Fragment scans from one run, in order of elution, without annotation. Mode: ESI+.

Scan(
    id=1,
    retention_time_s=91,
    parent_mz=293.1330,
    peakList=[(70.0696,60),(81.0613,77),(91.0543,62),(100.1088,46),(100.1144,69),(112.0893,124),(119.0496,82),(120.0529,40),(142.0828,34),(147.0446,999),(147.0513,237),(148.0512,92),(179.0301,42),(235.1189,36)]
)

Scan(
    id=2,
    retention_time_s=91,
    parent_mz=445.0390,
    peakList=[(112.0842,96),(176.9432,120),(179.9491,60),(209.0177,65),(245.0636,71),(248.9695,53),(252.9990,999),(253.0246,129),(254.0121,468),(277.0761,60),(285.9628,85),(294.2765,53),(308.0109,85),(369.0140,94)]
)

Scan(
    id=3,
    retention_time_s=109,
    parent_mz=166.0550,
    peakList=[(77.0377,77),(84.9594,999),(84.9656,277),(102.0474,37),(103.0535,204),(104.0594,90),(104.0655,69),(105.0513,37),(120.0835,151),(121.0805,45),(159.0738,35)]
)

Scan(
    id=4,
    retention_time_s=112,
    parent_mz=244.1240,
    peakList=[(72.0428,108),(83.0851,186),(84.0455,193),(96.0422,167),(96.0477,268),(97.0296,999),(98.0606,134),(109.0356,101),(112.1191,150),(115.0381,214),(127.0383,288),(127.0509,159),(144.0681,656),(226.1396,202)]
)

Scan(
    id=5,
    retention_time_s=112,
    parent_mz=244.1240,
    peakList=[(55.0552,82),(55.0591,95),(69.0304,111),(84.0425,85),(96.0431,347),(97.0272,999),(97.0354,299),(112.1110,83),(115.0378,215),(126.0572,86),(127.0405,344),(144.0657,736),(144.0744,312),(226.1429,195)]
)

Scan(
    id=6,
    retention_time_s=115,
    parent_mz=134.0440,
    peakList=[(53.0360,46),(53.0449,68),(65.0370,46),(77.0299,61),(77.0415,81),(78.9848,53),(79.0568,999),(81.0683,185),(81.0732,124),(91.0557,56),(93.0663,266),(118.0695,51)]
)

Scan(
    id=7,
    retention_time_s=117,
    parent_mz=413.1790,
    peakList=[(70.0668,65),(128.0806,79),(151.0716,68),(152.0502,999),(152.0567,367),(153.0491,59),(154.0432,55),(228.0825,79),(244.1603,395),(254.0720,65),(262.1696,283),(291.8073,63),(302.8291,65),(354.1195,63)]
)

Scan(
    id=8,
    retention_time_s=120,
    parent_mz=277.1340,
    peakList=[(114.1060,108),(119.0484,113),(119.0571,30),(147.0443,999),(148.0484,73),(201.0513,63)]
)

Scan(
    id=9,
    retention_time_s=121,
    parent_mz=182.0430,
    peakList=[(55.0551,75),(55.9379,63),(56.9434,301),(77.0322,66),(77.0398,55),(97.9679,999),(97.9749,238),(99.9420,55),(100.9246,63),(100.9324,240),(107.0395,58),(117.0601,58),(151.9125,97),(152.0601,66)]
)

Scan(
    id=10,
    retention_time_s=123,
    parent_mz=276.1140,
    peakList=[(96.0450,283),(112.1121,65),(114.1072,72),(119.0470,53),(119.0535,84),(147.0434,999),(158.0415,87),(158.0480,40),(240.1251,113),(240.1374,35),(258.1357,180)]
)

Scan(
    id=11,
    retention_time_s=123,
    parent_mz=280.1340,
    peakList=[(85.0638,52),(97.0334,59),(112.1107,72),(145.0187,52),(158.0134,52),(158.9034,76),(158.9914,52),(165.0482,66),(173.0621,72),(174.0637,90),(175.0562,103),(201.0484,504),(202.0526,999),(226.1535,74)]
)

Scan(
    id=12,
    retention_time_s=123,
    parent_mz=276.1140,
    peakList=[(96.0412,65),(96.0477,164),(112.1116,65),(114.1011,48),(114.1077,80),(119.0492,133),(147.0440,999),(158.0438,130),(158.0524,111),(176.0532,37),(218.1195,31),(240.1230,119),(240.1414,34),(258.1340,191)]
)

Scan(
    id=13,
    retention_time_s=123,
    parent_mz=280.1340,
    peakList=[(98.9731,87),(127.0765,139),(149.0495,79),(164.1013,81),(172.0452,68),(173.0522,131),(189.0461,79),(193.0714,63),(198.8680,212),(201.0443,619),(202.0508,999),(202.0580,352),(203.0536,124),(234.1059,71)]
)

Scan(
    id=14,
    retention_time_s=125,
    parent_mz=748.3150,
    peakList=[(163.0605,87),(262.1668,186),(426.4569,112),(457.0937,108),(485.1089,143),(518.0989,190),(522.1100,99),(612.2369,173),(685.0240,78),(730.2951,346),(730.3392,999),(731.3109,380),(732.2764,117),(736.1617,82)]
)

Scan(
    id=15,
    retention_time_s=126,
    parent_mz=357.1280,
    peakList=[(180.9413,60),(197.9761,115),(213.1969,115),(219.0833,999),(220.0813,65),(227.1771,110),(231.0849,630),(235.0627,75),(241.0804,117),(253.0647,102),(276.8955,70),(284.9486,82),(322.2508,100),(340.2628,134)]
)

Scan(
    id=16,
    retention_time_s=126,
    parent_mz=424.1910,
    peakList=[(226.1447,213),(244.1543,999),(245.1585,78),(262.1640,33),(406.2076,211)]
)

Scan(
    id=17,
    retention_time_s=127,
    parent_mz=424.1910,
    peakList=[(178.1252,34),(226.1444,210),(244.1539,999),(245.1584,95),(262.1657,68),(388.1914,42),(406.2075,237),(407.2089,36)]
)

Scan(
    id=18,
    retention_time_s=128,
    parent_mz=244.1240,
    peakList=[(72.0447,58),(83.0862,155),(96.0460,999),(97.0269,140),(97.0340,138),(112.1103,110),(114.1010,56),(115.0396,163),(126.0579,62),(144.0610,142),(162.0738,74),(178.1258,80),(226.1402,151),(226.1531,53)]
)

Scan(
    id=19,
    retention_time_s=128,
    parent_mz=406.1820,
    peakList=[(111.1021,39),(124.1199,186),(127.0409,61),(144.0671,88),(200.1630,41),(212.1369,49),(226.1433,260),(227.1503,44),(244.1573,999),(245.1537,77),(287.1493,38),(289.1146,61),(364.1522,41),(388.1907,36)]
)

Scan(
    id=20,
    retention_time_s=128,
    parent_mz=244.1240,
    peakList=[(55.0598,135),(83.0897,100),(84.0449,95),(85.0305,115),(96.0457,999),(97.0268,196),(97.0377,124),(112.1101,88),(115.0364,177),(127.0384,74),(144.0686,342),(178.1241,139),(226.1357,94),(227.1472,68)]
)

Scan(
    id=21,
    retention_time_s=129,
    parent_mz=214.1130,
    peakList=[(55.0536,110),(55.0575,71),(72.0445,490),(83.0869,369),(84.0453,33),(85.0226,72),(85.0290,454),(96.0427,36),(98.1022,45),(110.0976,34),(114.0553,999),(115.0425,105),(132.0655,507),(196.1307,72)]
)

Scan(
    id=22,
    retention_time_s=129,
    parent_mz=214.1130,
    peakList=[(55.0555,249),(55.0613,100),(57.0386,72),(69.0333,132),(72.0446,826),(83.0867,472),(85.0301,772),(96.0440,135),(97.0310,92),(110.1004,104),(112.1156,92),(114.0561,999),(115.0412,90),(132.0670,646)]
)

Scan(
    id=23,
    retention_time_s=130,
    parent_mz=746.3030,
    peakList=[(208.1420,153),(244.1466,98),(245.1621,136),(406.1995,166),(424.2181,634),(424.2364,135),(425.2152,109),(533.0662,79),(684.6184,82),(693.2845,90),(728.2951,197),(729.3024,112),(730.3323,161),(746.3003,999)]
)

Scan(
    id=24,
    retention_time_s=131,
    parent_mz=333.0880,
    peakList=[(127.1037,755),(155.9967,510),(185.9915,551),(187.1493,938),(189.0276,999),(197.0532,571),(198.0526,652),(216.1434,673),(220.9917,428),(222.0842,490),(232.1505,428),(237.0737,551),(247.0481,469),(251.1054,510)]
)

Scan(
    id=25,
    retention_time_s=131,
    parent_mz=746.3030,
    peakList=[(244.1407,112),(244.1534,142),(262.1781,118),(370.1964,118),(406.2169,116),(407.1953,94),(407.2110,184),(407.2238,157),(424.2172,999),(425.2177,102),(468.0197,196),(622.5530,103),(693.3024,126),(728.3181,155)]
)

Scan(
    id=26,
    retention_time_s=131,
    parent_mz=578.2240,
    peakList=[(154.0453,94),(286.1579,88),(341.6538,68),(377.0944,134),(377.1107,210),(407.1194,108),(408.1310,68),(437.1160,397),(437.1345,999),(438.1336,83),(440.1739,60),(459.1277,148),(463.9715,60),(542.2292,80)]
)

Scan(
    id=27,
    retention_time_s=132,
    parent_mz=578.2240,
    peakList=[(339.0711,54),(377.1002,150),(377.1140,133),(407.1158,201),(417.0042,110),(425.9190,61),(437.1265,999),(438.1132,108),(438.1239,184),(438.1459,108),(451.9452,86),(524.2236,61),(542.2406,78),(543.2151,119)]
)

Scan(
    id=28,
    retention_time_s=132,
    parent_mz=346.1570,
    peakList=[(127.0768,41),(132.0652,109),(157.0528,36),(214.1455,999),(215.1499,182),(216.1531,34),(230.8626,34)]
)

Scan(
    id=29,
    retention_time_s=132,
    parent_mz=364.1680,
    peakList=[(132.0661,110),(214.1440,999),(215.1488,89),(232.1557,97),(346.1859,217)]
)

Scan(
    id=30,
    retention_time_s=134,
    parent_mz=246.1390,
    peakList=[(81.0683,112),(81.0760,201),(83.0854,93),(99.0474,462),(113.1142,127),(128.0379,121),(128.0683,130),(146.0529,87),(146.0825,137),(146.0892,285),(146.1001,78),(228.1547,999),(228.1726,127),(229.1645,95)]
)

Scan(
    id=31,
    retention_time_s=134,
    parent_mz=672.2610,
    peakList=[(118.0900,84),(158.0546,82),(214.1460,275),(232.1496,157),(232.1653,141),(343.0935,80),(347.1897,68),(364.1861,80),(364.2054,107),(394.2022,75),(572.9490,70),(614.1812,143),(654.2656,999),(655.2653,314)]
)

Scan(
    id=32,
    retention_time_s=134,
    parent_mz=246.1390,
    peakList=[(74.0615,74),(84.0864,106),(99.0428,241),(99.0526,164),(100.0773,109),(112.1092,115),(120.0887,81),(146.0812,82),(164.9746,84),(201.0554,79),(201.0647,117),(210.1512,166),(228.1614,999),(229.1593,131)]
)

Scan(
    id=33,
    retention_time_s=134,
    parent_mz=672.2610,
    peakList=[(118.0918,65),(125.0262,166),(157.0536,103),(200.0610,60),(232.1528,96),(346.1879,115),(394.2019,60),(410.1670,72),(513.1569,58),(556.2699,120),(609.0145,60),(654.2632,999),(655.2540,211),(655.2810,361)]
)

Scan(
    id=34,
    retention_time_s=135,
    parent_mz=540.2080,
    peakList=[(142.0814,60),(214.1399,183),(214.1497,328),(215.1536,58),(219.0522,143),(232.1579,72),(233.1647,52),(272.1415,66),(321.0909,52),(345.0196,80),(522.1826,50),(522.2185,999),(523.2210,221),(523.2351,68)]
)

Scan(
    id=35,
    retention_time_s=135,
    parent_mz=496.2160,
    peakList=[(97.0290,35),(115.0393,31),(214.1433,999),(215.1463,39),(232.1494,227),(232.1618,234),(346.1823,63),(364.2004,41),(478.2283,867),(479.2336,205)]
)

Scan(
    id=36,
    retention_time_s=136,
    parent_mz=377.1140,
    peakList=[(98.0350,340),(134.0434,483),(139.0762,406),(168.0677,988),(214.1437,582),(218.0790,593),(227.1510,439),(231.0837,996),(231.0937,477),(244.1532,999),(244.1652,406),(279.0907,669),(317.2202,450),(342.1187,373)]
)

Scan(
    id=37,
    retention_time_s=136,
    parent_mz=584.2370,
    peakList=[(226.1442,283),(244.1529,908),(245.1613,297),(262.1666,999),(276.1438,98),(384.1705,96),(402.1737,107),(420.1818,128),(420.1983,175),(421.2023,240),(438.1997,343),(566.2322,108),(566.2504,335),(568.2599,91)]
)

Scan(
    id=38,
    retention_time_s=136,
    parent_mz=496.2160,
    peakList=[(214.1446,999),(215.1503,92),(232.1549,293),(232.1666,55),(346.1897,77),(364.1996,55),(478.2297,723),(479.2296,121)]
)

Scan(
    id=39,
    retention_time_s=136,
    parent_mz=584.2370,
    peakList=[(226.1465,76),(244.1563,999),(245.1587,128),(262.1640,683),(262.1806,94),(263.1690,71),(420.1873,594),(420.2117,65),(421.1858,118),(438.1884,236),(438.2027,161),(439.1880,79),(566.2504,253),(567.2598,132)]
)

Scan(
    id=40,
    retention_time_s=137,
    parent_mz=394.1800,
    peakList=[(226.1448,153),(244.1546,999),(245.1587,106),(358.1896,52),(376.1965,123)]
)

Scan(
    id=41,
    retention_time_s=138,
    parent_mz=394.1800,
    peakList=[(226.1447,137),(244.1552,999),(245.1546,55),(245.1661,49),(262.1657,34),(358.1882,40),(376.1965,104)]
)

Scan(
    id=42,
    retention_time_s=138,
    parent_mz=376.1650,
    peakList=[(96.0431,46),(97.0306,44),(115.0522,84),(144.0630,47),(144.0689,33),(144.0780,32),(154.1302,36),(226.1471,260),(227.1445,37),(244.1541,999),(244.1639,446),(245.1600,144),(245.1696,43),(358.1872,30)]
)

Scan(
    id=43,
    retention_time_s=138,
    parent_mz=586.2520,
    peakList=[(226.1438,61),(244.1550,739),(245.1610,62),(262.1636,54),(406.2047,39),(422.1998,34),(550.2617,55),(568.2655,999),(569.2633,93),(569.2822,92),(570.2804,50)]
)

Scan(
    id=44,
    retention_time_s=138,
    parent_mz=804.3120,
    peakList=[(232.1616,50),(278.1035,65),(355.2759,48),(364.2016,73),(630.2314,62),(641.8426,50),(652.4825,81),(705.8382,46),(732.1501,89),(773.2938,58),(786.3004,268),(786.3328,218),(787.3093,105),(804.3153,999)]
)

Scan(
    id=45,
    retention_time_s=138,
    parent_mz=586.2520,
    peakList=[(226.1410,58),(244.1568,833),(245.1546,34),(245.1699,35),(262.1719,53),(568.2610,999),(569.2670,342)]
)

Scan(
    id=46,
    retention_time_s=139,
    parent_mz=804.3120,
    peakList=[(214.1461,64),(219.0403,28),(232.1533,39),(344.6613,38),(346.1956,32),(408.0512,46),(596.8740,60),(751.9733,43),(759.2734,32),(759.8315,29),(786.3080,476),(787.2981,85),(788.4950,29),(804.3182,999)]
)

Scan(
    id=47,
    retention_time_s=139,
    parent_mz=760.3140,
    peakList=[(97.0271,85),(172.1458,87),(211.0605,79),(211.0718,103),(214.1454,153),(232.1494,70),(232.1690,97),(538.0082,55),(607.2867,106),(611.2778,74),(742.2618,63),(742.3160,999),(743.3130,69),(760.3125,557)]
)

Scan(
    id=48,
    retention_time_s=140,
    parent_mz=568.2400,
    peakList=[(69.0363,44),(112.1146,71),(225.0800,41),(244.1555,999),(245.1552,101),(353.1254,41),(356.8800,41),(406.2122,39),(444.0407,42),(455.0243,42),(486.8964,53),(550.2328,53),(551.2415,44),(551.2952,69)]
)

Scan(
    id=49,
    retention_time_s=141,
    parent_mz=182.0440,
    peakList=[(56.9426,89),(80.0516,157),(86.0327,73),(97.9695,999),(97.9808,254),(99.9316,103),(99.9376,99),(99.9448,154),(100.9343,536),(100.9555,130),(100.9635,76),(123.0755,79),(132.9777,73),(136.0368,91)]
)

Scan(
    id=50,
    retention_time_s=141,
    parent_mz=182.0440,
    peakList=[(56.9401,120),(56.9455,301),(95.9786,72),(97.9688,999),(99.9356,54),(99.9758,87),(100.9298,132),(100.9351,47),(165.0766,99)]
)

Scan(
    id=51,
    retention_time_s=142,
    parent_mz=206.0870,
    peakList=[(84.9621,77),(96.0477,144),(106.0376,221),(109.0828,83),(120.0175,77),(120.0531,74),(122.0671,138),(124.0370,490),(124.0433,999),(124.0810,77),(125.0457,123),(144.0793,123),(147.0751,117),(158.0997,89)]
)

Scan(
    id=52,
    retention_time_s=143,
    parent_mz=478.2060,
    peakList=[(133.0507,46),(173.0869,31),(196.1292,70),(214.1445,999),(215.1509,131),(215.1568,55),(248.0553,36),(260.1168,41),(290.0459,31),(324.0388,53),(346.1740,34),(346.1865,69),(389.0649,33),(461.1755,55)]
)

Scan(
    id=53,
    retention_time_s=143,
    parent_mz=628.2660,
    peakList=[(214.1445,374),(232.1565,266),(346.1882,44),(364.1970,50),(478.2295,48),(610.2703,999),(611.2751,259)]
)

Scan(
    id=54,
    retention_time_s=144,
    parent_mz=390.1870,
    peakList=[(127.0801,66),(144.0679,93),(150.0673,64),(175.0923,166),(196.1398,62),(201.1207,91),(208.0720,54),(217.0705,48),(226.1476,261),(244.1565,999),(248.0645,52),(255.0436,50),(297.1120,50),(372.1152,50)]
)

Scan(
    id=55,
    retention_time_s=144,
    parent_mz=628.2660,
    peakList=[(214.1455,372),(215.1468,34),(232.1557,275),(346.1858,61),(364.1967,31),(478.2333,35),(610.2709,999),(611.2749,257)]
)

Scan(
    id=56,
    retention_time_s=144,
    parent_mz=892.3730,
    peakList=[(144.0673,18),(229.0740,16),(232.1558,17),(545.2314,15),(668.5640,27),(742.3346,36),(760.2787,19),(774.6465,23),(811.1572,34),(874.0869,21),(874.3575,173),(875.3459,83),(875.3812,41),(892.3656,999)]
)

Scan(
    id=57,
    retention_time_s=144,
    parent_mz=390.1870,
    peakList=[(71.0460,62),(83.0464,57),(96.0408,102),(129.0619,100),(193.9638,64),(226.1453,681),(244.1553,999),(244.1663,250),(245.0676,74),(245.1495,117),(249.1244,67),(317.1627,64),(333.1436,60),(355.2763,62)]
)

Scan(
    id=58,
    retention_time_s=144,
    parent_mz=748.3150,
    peakList=[(226.1457,80),(244.1588,127),(503.1169,75),(558.7974,36),(568.2699,76),(602.0311,56),(649.0438,31),(712.3035,71),(730.3202,999),(731.3247,245),(748.3152,461)]
)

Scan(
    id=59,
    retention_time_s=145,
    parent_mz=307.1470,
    peakList=[(112.0890,49),(117.0371,77),(122.0692,104),(131.1301,68),(145.0300,454),(145.0393,123),(149.0539,87),(150.0202,63),(177.0528,999),(178.0599,238),(180.0716,108),(226.1635,50),(247.1542,156),(290.1579,73)]
)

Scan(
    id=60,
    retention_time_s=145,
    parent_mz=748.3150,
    peakList=[(208.1358,94),(226.1344,56),(244.1443,130),(244.1620,694),(402.8123,66),(406.2064,80),(556.6151,60),(568.2145,82),(676.6683,174),(686.2406,100),(712.3033,114),(730.2741,84),(730.3150,999),(731.3198,460)]
)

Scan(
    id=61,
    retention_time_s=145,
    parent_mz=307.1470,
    peakList=[(97.0764,47),(114.0991,74),(114.1051,54),(121.0278,55),(131.1291,103),(145.0311,464),(152.0828,59),(161.0389,51),(177.0530,999),(178.0585,142),(202.0909,51),(207.0436,51),(208.0234,57),(289.1473,51)]
)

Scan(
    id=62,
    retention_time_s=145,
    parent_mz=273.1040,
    peakList=[(91.0591,52),(110.0732,204),(117.0781,39),(119.0500,358),(126.0879,61),(126.0966,41),(127.0977,999),(132.0513,41),(137.0799,35),(147.0451,669),(148.0441,34),(150.0646,46),(213.1026,183),(213.1186,92)]
)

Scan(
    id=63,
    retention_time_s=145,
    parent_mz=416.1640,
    peakList=[(110.0592,52),(210.1472,43),(217.1421,43),(219.0999,48),(234.0356,59),(245.0632,326),(245.0768,132),(275.0260,48),(275.0687,659),(275.0793,999),(276.0759,210),(290.0935,43),(374.1793,45),(400.2510,66)]
)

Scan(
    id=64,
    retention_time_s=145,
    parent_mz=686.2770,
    peakList=[(214.1412,108),(214.1601,130),(232.1491,85),(232.1592,101),(234.1515,80),(244.1597,59),(346.1938,127),(438.1361,61),(667.5835,63),(668.2790,905),(669.2697,128),(669.2944,247),(677.7202,61),(686.2851,999)]
)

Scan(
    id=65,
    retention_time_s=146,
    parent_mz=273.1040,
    peakList=[(69.0452,81),(91.0520,47),(110.0743,248),(117.0695,49),(119.0484,314),(119.0553,151),(127.0996,999),(147.0437,923),(148.0477,47),(153.0853,43),(156.0579,91),(213.1009,187),(213.1100,76),(255.1214,105)]
)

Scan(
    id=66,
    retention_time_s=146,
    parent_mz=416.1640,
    peakList=[(84.0832,49),(143.0345,47),(173.0910,41),(229.0680,42),(233.1681,75),(236.1387,93),(241.1988,47),(245.0656,366),(275.0710,999),(275.0835,783),(276.0730,87),(342.2048,41),(356.1832,51),(380.1752,87)]
)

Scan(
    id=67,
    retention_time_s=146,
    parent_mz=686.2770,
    peakList=[(141.0282,76),(214.1456,435),(232.1611,569),(291.0992,82),(508.0148,88),(551.6603,108),(552.0552,85),(581.9863,76),(593.1703,111),(628.1357,85),(668.2731,678),(668.3062,184),(669.2906,234),(686.2809,999)]
)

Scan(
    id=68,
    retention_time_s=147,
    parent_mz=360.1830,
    peakList=[(114.1069,88),(127.0753,86),(154.0826,375),(154.0888,736),(155.0922,110),(171.1120,128),(172.0935,642),(172.1023,999),(173.0996,99),(173.1083,54),(258.0354,58),(278.8712,56),(342.2001,51),(343.1801,43)]
)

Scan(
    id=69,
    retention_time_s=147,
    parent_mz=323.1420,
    peakList=[(111.0497,65),(112.0921,52),(127.0745,77),(128.0119,44),(134.0611,38),(145.0275,384),(145.0356,94),(146.0296,66),(147.1252,48),(147.1318,38),(177.0543,999),(228.0886,39),(234.1137,62),(250.1463,47)]
)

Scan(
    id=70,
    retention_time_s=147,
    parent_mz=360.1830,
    peakList=[(126.0970,48),(141.0672,54),(154.0890,888),(171.1141,67),(172.0978,999),(172.1079,244),(173.0946,62),(185.1724,87),(189.0773,69),(215.0907,51),(224.0590,49),(278.8594,52),(299.0410,57),(343.1836,62)]
)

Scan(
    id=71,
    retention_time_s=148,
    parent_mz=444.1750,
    peakList=[(108.0574,83),(147.0441,185),(175.0875,120),(201.1364,83),(214.1405,102),(227.1403,88),(273.1339,267),(274.1445,88),(276.1237,95),(293.1641,999),(297.1684,102),(320.9429,250),(359.9387,113),(424.1230,116)]
)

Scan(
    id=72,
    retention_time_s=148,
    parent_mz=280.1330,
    peakList=[(110.0452,83),(130.0813,80),(136.0701,66),(139.0476,78),(145.0176,124),(150.0294,68),(162.0238,73),(174.0531,144),(180.0577,90),(189.0459,66),(201.0492,419),(201.0579,216),(202.0503,999),(203.0619,80)]
)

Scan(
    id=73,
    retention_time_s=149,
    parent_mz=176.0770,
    peakList=[(72.9892,66),(77.0408,403),(85.0100,117),(89.0467,117),(91.0591,184),(93.0027,96),(105.0334,999),(106.0371,63),(115.0615,90),(116.9746,307),(116.9807,116),(120.0800,90),(122.0602,84),(161.1118,75)]
)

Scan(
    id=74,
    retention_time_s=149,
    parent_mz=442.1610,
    peakList=[(82.0656,94),(108.0542,86),(108.0594,81),(109.0633,201),(127.1026,319),(246.1171,94),(255.1216,140),(273.1403,999),(274.1476,105),(301.0800,75),(385.1104,64),(406.7042,64),(409.9795,92),(432.0257,96)]
)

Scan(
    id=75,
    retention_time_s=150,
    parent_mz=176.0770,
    peakList=[(71.9298,64),(72.9871,87),(77.0312,40),(77.0400,161),(77.0458,136),(88.9887,82),(98.0643,41),(105.0350,999),(106.0377,62),(106.0468,147),(107.0512,115),(117.0721,41),(117.9394,113),(132.0838,91)]
)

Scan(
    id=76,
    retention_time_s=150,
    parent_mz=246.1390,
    peakList=[(84.0437,32),(99.0460,318),(117.0534,32),(128.0675,66),(128.0757,68),(146.0805,181),(146.0930,35),(170.1152,34),(191.0727,34),(210.1512,35),(228.1613,999),(229.1580,31),(229.1686,43)]
)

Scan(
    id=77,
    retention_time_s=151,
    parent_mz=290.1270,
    peakList=[(98.0742,86),(127.0963,315),(128.0590,82),(128.0706,86),(143.0140,80),(147.0439,999),(156.0704,90),(174.0750,86),(190.0798,97),(212.0694,84),(213.1090,126),(254.1389,178),(255.1275,157),(272.1494,151)]
)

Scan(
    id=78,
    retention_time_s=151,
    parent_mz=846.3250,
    peakList=[(175.0628,738),(214.1487,246),(232.1632,246),(324.0759,221),(346.1814,234),(616.6758,295),(633.0594,234),(776.8333,234),(802.1626,295),(828.2863,800),(828.3154,886),(829.3056,994),(829.3363,999),(837.2772,480)]
)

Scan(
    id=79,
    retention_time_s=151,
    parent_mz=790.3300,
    peakList=[(214.1466,51),(214.1585,94),(346.1134,33),(478.2432,54),(536.0361,30),(575.1141,35),(666.4638,34),(772.3148,264),(772.3456,137),(773.2969,48),(773.3405,81),(776.3019,31),(781.7740,47),(790.3373,999)]
)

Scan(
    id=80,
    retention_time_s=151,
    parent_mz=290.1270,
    peakList=[(84.0484,61),(110.0721,147),(111.0439,121),(119.0525,130),(127.0970,372),(128.0718,204),(128.1224,66),(147.0457,999),(172.0640,320),(213.0989,145),(213.1071,145),(231.8779,84),(255.1279,110),(272.1523,197)]
)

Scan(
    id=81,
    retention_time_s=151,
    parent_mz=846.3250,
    peakList=[(175.0656,64),(214.1490,147),(457.1229,62),(547.3315,75),(553.1561,86),(570.1819,47),(571.5890,130),(726.0444,51),(730.9913,49),(767.1801,58),(828.2838,96),(828.3282,265),(829.3012,216),(846.3165,999)]
)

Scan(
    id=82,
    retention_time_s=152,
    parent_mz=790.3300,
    peakList=[(115.0429,29),(193.0777,27),(214.1405,62),(214.1502,33),(232.1584,56),(565.7098,42),(655.2480,29),(666.2870,35),(731.3895,30),(745.0270,28),(772.2927,46),(772.3274,136),(773.3372,74),(790.3368,999)]
)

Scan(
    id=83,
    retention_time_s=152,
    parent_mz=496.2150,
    peakList=[(115.0393,34),(133.0511,49),(214.1434,999),(215.1486,78),(232.1562,291),(346.1802,51),(346.1950,74),(478.2289,532),(479.2364,98)]
)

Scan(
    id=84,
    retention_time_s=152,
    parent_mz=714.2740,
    peakList=[(97.0259,38),(207.0289,38),(214.1408,129),(232.1539,84),(233.1563,55),(233.1653,33),(297.1009,111),(644.2365,34),(669.1050,61),(674.6240,40),(696.2776,999),(697.2703,143),(697.2955,122),(705.7582,37)]
)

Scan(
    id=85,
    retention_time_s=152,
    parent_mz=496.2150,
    peakList=[(206.1141,33),(214.1444,999),(215.1474,104),(232.1551,250),(346.1892,93),(478.2292,573),(479.2329,102)]
)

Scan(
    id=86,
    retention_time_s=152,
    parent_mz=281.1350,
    peakList=[(120.0698,77),(120.0793,109),(136.0619,999),(137.0708,94),(137.1102,70),(152.9040,87),(153.1095,87),(154.0585,70),(161.0792,104),(162.0335,137),(162.0436,380),(162.0553,116),(204.0846,109),(253.0772,89)]
)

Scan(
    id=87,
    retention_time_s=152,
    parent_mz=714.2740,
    peakList=[(214.1461,395),(215.1431,50),(232.1557,306),(233.1673,109),(346.1739,50),(346.2094,50),(364.1998,84),(520.2520,142),(599.8612,48),(696.2632,999),(696.2855,802),(697.2658,273),(697.2876,148),(698.2905,63)]
)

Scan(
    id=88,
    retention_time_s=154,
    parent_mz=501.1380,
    peakList=[(140.0723,467),(213.1672,311),(220.0237,324),(331.1017,999),(338.0742,584),(355.0978,467),(356.0415,376),(359.9226,324),(370.1058,324),(402.8049,311),(409.1715,363),(415.1388,311),(449.2448,467),(470.1387,480)]
)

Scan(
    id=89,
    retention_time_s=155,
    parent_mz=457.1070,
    peakList=[(86.0962,152),(137.0618,146),(147.1312,178),(196.0546,225),(209.9588,183),(270.1128,146),(293.0900,152),(311.0737,999),(311.0878,371),(312.2299,303),(331.1041,298),(374.9475,146),(381.9535,246),(440.2109,162)]
)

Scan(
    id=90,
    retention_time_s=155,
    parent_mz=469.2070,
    peakList=[(114.1012,291),(145.0276,118),(147.0434,72),(177.0526,238),(177.0610,246),(178.0587,144),(209.1458,82),(242.9601,80),(259.1151,93),(290.1529,224),(307.1747,999),(307.1854,407),(308.1832,148),(451.1656,112)]
)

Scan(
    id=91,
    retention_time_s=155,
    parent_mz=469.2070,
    peakList=[(114.1029,156),(115.0880,104),(117.0374,68),(145.0275,71),(177.0553,300),(177.0639,113),(226.1183,42),(273.1676,73),(290.1536,216),(307.1788,999),(308.1718,47),(319.1469,39),(345.1085,43),(361.0933,43)]
)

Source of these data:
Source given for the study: cover crops
Preparation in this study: Root exudates analyzed by UPLC coupled to Xevo G2-XS Q-TOF mass spectrometer in fast DDA mode.
Material: root exudate
Title: CoverCrop RootExudates LCMS/MS DDA
